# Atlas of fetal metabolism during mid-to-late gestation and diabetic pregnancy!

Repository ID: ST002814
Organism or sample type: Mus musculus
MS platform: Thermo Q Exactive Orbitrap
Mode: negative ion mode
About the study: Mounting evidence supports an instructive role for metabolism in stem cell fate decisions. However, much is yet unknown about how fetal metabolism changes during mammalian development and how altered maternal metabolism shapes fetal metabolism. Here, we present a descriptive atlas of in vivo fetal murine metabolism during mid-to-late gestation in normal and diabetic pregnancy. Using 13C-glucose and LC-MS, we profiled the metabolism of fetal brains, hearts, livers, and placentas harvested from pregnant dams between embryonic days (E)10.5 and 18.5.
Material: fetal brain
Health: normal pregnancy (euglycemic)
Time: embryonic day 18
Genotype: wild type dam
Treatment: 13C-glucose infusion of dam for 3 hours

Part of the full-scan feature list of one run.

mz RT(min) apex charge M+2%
771.7389 18.30 1.5e5 - -
791.7351 18.30 1.1e5 1 -
100.9956 18.30 1.0e5 - -
877.7028 18.30 8.8e4 - -
100.9567 18.30 8.7e4 - -
802.7364 18.30 8.5e4 - -
526.8247 18.30 8.1e4 - -
401.3675 18.30 8.1e4 - -
453.8476 18.30 7.8e4 - -
707.7648 18.30 7.6e4 - -
844.7172 18.30 7.6e4 - -
897.6998 18.30 6.7e4 - -
789.3996 18.30 6.7e4 - -
754.0780 18.30 6.6e4 - -
122.9804 18.30 6.3e4 - -
983.6670 18.30 5.7e4 - -
749.7569 18.30 5.6e4 - -
122.9294 18.30 4.8e4 - -
160.9630 18.30 4.4e4 - -
873.3760 18.30 4.2e4 - -
182.8975 18.30 4.1e4 - -
178.9738 18.30 4.0e4 - -
440.8837 18.30 3.5e4 - -
686.2726 18.30 3.5e4 2 -
100.9911 18.30 3.4e4 - -
792.2386 18.30 2.9e4 2 -
770.7410 18.30 2.9e4 - -
769.7662 18.30 2.6e4 - -
122.9473 18.30 2.6e4 - -
100.9788 18.30 2.6e4 - -
140.9321 18.30 2.5e4 - -
739.2557 18.30 2.5e4 - -
825.2228 18.30 2.4e4 - -
873.7073 18.30 2.3e4 - -
919.6917 18.30 2.2e4 - -
800.7240 18.30 2.0e4 - -
916.6899 18.30 1.9e4 - -
79.8632 18.30 1.8e4 - -
140.9946 18.30 1.8e4 - -
144.9927 18.30 1.6e4 - -
277.9232 18.36 1.6e5 - -
654.7837 18.36 1.4e5 - -
134.9838 18.36 1.3e5 - -
268.9231 18.36 1.1e5 - -
237.9307 18.36 1.0e5 - -
187.9536 18.36 6.5e4 - -
343.8945 18.36 6.2e4 - -
123.9998 18.36 5.8e4 - -
165.9716 18.36 5.6e4 - -
246.9411 18.36 5.6e4 - -
182.9356 18.36 5.5e4 - -
613.2948 18.36 5.3e4 2 -
356.9019 18.36 5.3e4 - -
719.2589 18.36 4.6e4 2 -
860.0427 18.36 4.5e4 - -
143.0308 18.36 4.3e4 - -
895.3633 18.36 4.0e4 - -
855.7205 18.36 3.9e4 - -
590.8122 18.36 3.5e4 - -
293.9184 18.36 3.2e4 - -
188.9657 18.36 2.8e4 - -
359.8898 18.36 2.7e4 - -
150.9607 18.36 2.6e4 - -
183.0234 18.36 2.5e4 - -
134.9714 18.36 2.3e4 - -
189.0071 18.36 2.3e4 - -
168.9712 18.36 2.2e4 - -
905.6871 18.36 2.0e4 - -
176.9343 18.36 1.9e4 - -
166.9788 18.36 1.9e4 - -
747.7381 18.36 1.9e4 - -
142.9943 18.36 1.8e4 - -
163.9923 18.36 1.7e4 - -
738.1081 18.36 1.4e4 - -
96.9866 18.42 2.1e5 - -
99.9999 18.42 1.7e5 - -
378.8838 18.42 9.3e4 - -
182.9869 18.42 9.0e4 - -
147.9610 18.42 8.0e4 - -
746.7439 18.42 7.2e4 - -
732.0885 18.42 5.6e4 - -
253.9259 18.42 4.7e4 - -
852.7101 18.42 3.9e4 - -
114.9995 18.42 3.8e4 - -
81.9894 18.42 3.8e4 - -
84.9890 18.42 3.2e4 - -
204.9690 18.42 3.2e4 - -
609.7866 18.42 3.1e4 - -
164.9764 18.42 3.1e4 - -
688.7615 18.42 2.8e4 - -
99.0412 18.42 2.3e4 - -
131.9661 18.42 2.2e4 - -
184.9379 18.42 2.1e4 - -
140.9580 18.42 2.1e4 - -
250.1435 18.42 2.0e4 - -
673.7618 18.47 1.0e5 - -
620.7802 18.47 9.5e4 - -
101.0106 18.47 9.4e4 - -
726.7441 18.47 8.1e4 - -
946.6583 18.47 7.7e4 - -
122.9506 18.47 7.6e4 - -
567.7980 18.47 7.6e4 - -
122.9611 18.47 6.9e4 - -
693.7571 18.47 6.6e4 1 -
587.7939 18.47 6.5e4 - -
779.7258 18.47 6.2e4 - -
82.9730 18.47 6.1e4 - -
640.7745 18.47 5.6e4 - -
123.0018 18.47 5.4e4 - -
662.7692 18.47 4.7e4 - -
100.9974 18.47 4.4e4 - -
715.7505 18.47 3.7e4 - -
799.7229 18.47 3.6e4 - -
100.9766 18.47 3.0e4 - -
99.0046 18.47 2.5e4 - -
757.7444 18.47 2.1e4 - -
113.0590 18.47 1.9e4 - -
375.8669 18.53 1.7e5 - -
456.8319 18.53 1.7e5 - -
628.7669 18.53 1.7e5 - -
840.6948 18.53 1.6e5 - -
522.8033 18.53 1.5e5 - -
734.7310 18.53 1.2e5 - -
562.7954 18.53 8.3e4 - -
500.8219 18.53 6.8e4 - -
288.8942 18.59 2.0e5 - -
363.8580 18.59 1.2e5 - -
472.8057 18.59 1.0e5 - -
246.9025 18.59 6.8e4 - -
253.9046 18.59 3.0e4 - -
125.0339 18.59 1.5e4 - -
178.9323 18.65 1.1e5 - -
187.9326 18.65 1.1e5 - -
222.9222 18.65 9.3e4 - -
328.8476 18.65 5.6e4 - -
388.8499 18.65 5.0e4 - -
266.9124 18.65 3.2e4 - -
109.0390 18.65 2.7e4 - -
382.8160 18.70 2.0e5 - -
426.8055 18.70 6.1e4 - -
216.9294 18.70 5.1e4 - -
466.7589 18.70 4.4e4 - -
384.8138 18.70 3.5e4 - -
708.6381 18.70 3.0e4 - -
180.9503 18.70 2.8e4 - -
464.7610 18.76 1.9e5 - -
404.8236 18.76 1.1e5 - -
344.8213 18.76 9.5e4 - -
564.7166 18.76 8.2e4 - -
542.7349 18.76 4.5e4 - -
400.7876 18.76 4.5e4 - -
520.7276 18.76 4.2e4 - -
306.8658 18.76 3.7e4 - -
360.8344 18.76 3.6e4 - -
138.9341 18.76 3.0e4 - -
702.6283 18.76 2.7e4 - -
166.9346 18.76 2.5e4 - -
182.9961 18.76 2.5e4 - -
406.8215 18.76 2.3e4 - -
213.1844 18.76 1.8e4 - -
480.7348 18.81 1.8e5 - -
398.7897 18.81 1.7e5 - -
116.9433 18.81 1.6e5 - -
442.7794 18.81 1.1e5 - -
482.7329 18.81 5.9e4 - -
158.9484 18.81 5.8e4 - -
160.9241 18.81 5.4e4 - -
269.8787 18.81 4.6e4 - -
680.6460 18.81 4.2e4 - -
160.9684 18.81 4.2e4 - -
582.6890 18.81 4.1e4 - -
642.6901 18.81 3.9e4 - -
818.5564 18.81 2.7e4 - -
220.8504 18.81 2.3e4 - -
682.6449 18.81 2.3e4 - -
172.9154 18.87 9.8e4 - -
244.9302 18.87 8.8e4 - -
580.6909 18.87 7.8e4 - -
416.7616 18.87 6.9e4 - -
72.9759 18.87 5.9e4 - -
266.0093 18.87 5.9e4 - -
194.9062 18.87 5.7e4 - -
202.9164 18.87 5.5e4 - -
504.7793 18.87 5.2e4 - -
116.9700 18.87 5.1e4 - -
160.9535 18.87 4.8e4 - -
618.6460 18.87 4.1e4 - -
198.8736 18.87 3.9e4 - -
718.6017 18.87 3.5e4 - -
163.9350 18.87 3.5e4 - -
138.9898 18.87 3.1e4 - -
236.8209 18.87 3.1e4 - -
509.7298 18.87 2.9e4 - -
536.7008 18.87 2.9e4 - -
550.7218 18.87 2.5e4 - -
619.6768 18.87 2.4e4 - -
125.9581 18.87 2.2e4 - -
103.0132 18.87 2.1e4 - -
570.6984 18.87 1.9e4 - -
95.9737 18.87 1.8e4 - -
